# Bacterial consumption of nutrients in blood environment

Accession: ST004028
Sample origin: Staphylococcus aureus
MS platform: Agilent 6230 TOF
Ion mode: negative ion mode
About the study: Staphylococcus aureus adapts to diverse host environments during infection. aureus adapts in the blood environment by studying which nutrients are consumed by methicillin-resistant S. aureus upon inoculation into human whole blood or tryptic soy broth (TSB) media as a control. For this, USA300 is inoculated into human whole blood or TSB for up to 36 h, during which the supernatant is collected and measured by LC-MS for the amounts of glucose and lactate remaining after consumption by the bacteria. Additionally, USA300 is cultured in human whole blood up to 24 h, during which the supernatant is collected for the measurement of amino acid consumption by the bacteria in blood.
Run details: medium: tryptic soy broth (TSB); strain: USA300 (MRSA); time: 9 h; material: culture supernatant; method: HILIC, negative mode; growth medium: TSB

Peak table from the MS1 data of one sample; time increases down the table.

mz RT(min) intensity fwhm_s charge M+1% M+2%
91.583 20.79 5.3e3 7 - - -
90.135 20.82 1.1e4 12 - - -
154.886 20.82 8.7e3 93 - - -
296.906 20.82 8.2e3 7 - - -
240.954 20.85 5.8e3 16 - - -
296.902 20.94 8.4e3 45 - - -
164.918 20.97 5.6e3 7 - - -
124.992 21.00 6.5e3 455 - - -
1021.630 21.05 8.4e3 7 - - -
211.931 21.07 6.3e3 63 - - -
63.984 21.17 7.7e3 7 - - -
346.903 21.17 5.3e3 21 - - -
240.954 21.25 5.8e3 10 - - -
164.921 21.25 5.5e3 8 - - -
1021.619 21.32 8.4e3 10 - - -
489.015 21.40 5.7e3 15 - - -
1037.997 21.42 7.8e3 85 - - -
194.937 21.50 5.7e3 103 - - -
289.947 21.54 6.6e3 218 - - -
111.867 21.57 8.1e3 16 - - -
240.950 21.57 5.7e3 22 - - -
90.136 21.59 1.1e4 7 - - -
212.842 21.89 5.8e3 72 - - -
212.933 21.89 5.8e3 10 - - -
164.921 21.90 5.7e3 16 - - -
222.873 21.95 6.1e3 53 - - -
212.928 21.95 5.4e3 9 - - -
154.884 22.00 8.8e3 9 - - -
296.904 22.02 7.9e3 49 - - -
1022.802 22.02 5.5e3 6 - - -
346.903 22.04 5.7e3 52 - - -
111.872 22.09 8.1e3 11 - - -
164.918 22.12 6.3e3 10 - - -
314.926 22.30 5.2e3 180 - - -
1038.001 22.32 6.6e3 23 - - -
240.953 22.34 5.5e3 29 - - -
296.903 22.35 7.5e3 19 - - -
137.006 22.50 5.7e3 14 - - -
154.885 22.54 9.0e3 61 - - -
212.844 22.54 5.4e3 9 - - -
